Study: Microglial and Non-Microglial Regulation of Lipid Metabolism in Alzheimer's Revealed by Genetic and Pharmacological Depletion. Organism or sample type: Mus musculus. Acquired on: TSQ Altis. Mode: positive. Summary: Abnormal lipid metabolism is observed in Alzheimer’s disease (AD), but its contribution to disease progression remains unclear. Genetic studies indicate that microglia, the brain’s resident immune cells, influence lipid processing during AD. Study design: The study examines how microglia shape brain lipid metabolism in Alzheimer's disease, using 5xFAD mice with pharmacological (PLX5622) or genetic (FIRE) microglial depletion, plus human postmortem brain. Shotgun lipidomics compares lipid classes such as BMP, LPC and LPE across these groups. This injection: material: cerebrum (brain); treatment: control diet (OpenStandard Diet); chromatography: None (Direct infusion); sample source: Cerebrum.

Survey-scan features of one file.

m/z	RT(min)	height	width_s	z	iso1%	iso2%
502.6	0.06	9.2e4	7	-	-	-
744.9	0.06	5.5e4	10	-	-	-
799.8	0.06	3.0e4	6	-	-	-
657.7	0.07	1.1e5	4	-	-	-
653.7	0.07	1.0e5	13	-	-	-
580.9	0.07	9.5e4	10	-	-	-
535.4	0.09	5.3e5	4	-	-	-
728.6	0.09	6.3e4	4	-	-	-
724.5	0.09	5.8e4	5	-	-	-
820.0	0.10	5.3e4	6	-	-	-
750.9	0.10	4.4e4	8	-	-	-
707.8	0.11	4.3e4	10	-	-	-
822.9	0.12	5.0e4	4	-	-	-
550.0	0.14	1.6e5	6	-	-	-
509.9	0.14	1.6e5	7	-	-	-
490.1	0.15	1.5e5	3	-	-	-
579.7	0.15	1.0e5	5	-	-	-
714.7	0.15	5.4e4	6	-	-	-
684.8	0.16	7.2e4	10	-	-	-
769.9	0.16	3.8e4	4	-	-	-
699.8	0.17	6.8e4	8	-	-	-
749.0	0.19	6.3e4	7	-	-	-
511.3	0.20	9.5e4	4	-	-	-
726.7	0.20	8.7e4	7	-	-	-
646.6	0.20	7.9e4	4	-	-	-
662.2	0.21	1.1e5	7	-	-	-
555.5	0.22	1.1e5	5	-	-	-
664.9	0.22	8.0e4	5	-	-	-
485.5	0.25	1.7e5	8	-	-	-
595.8	0.25	1.1e5	4	-	-	-
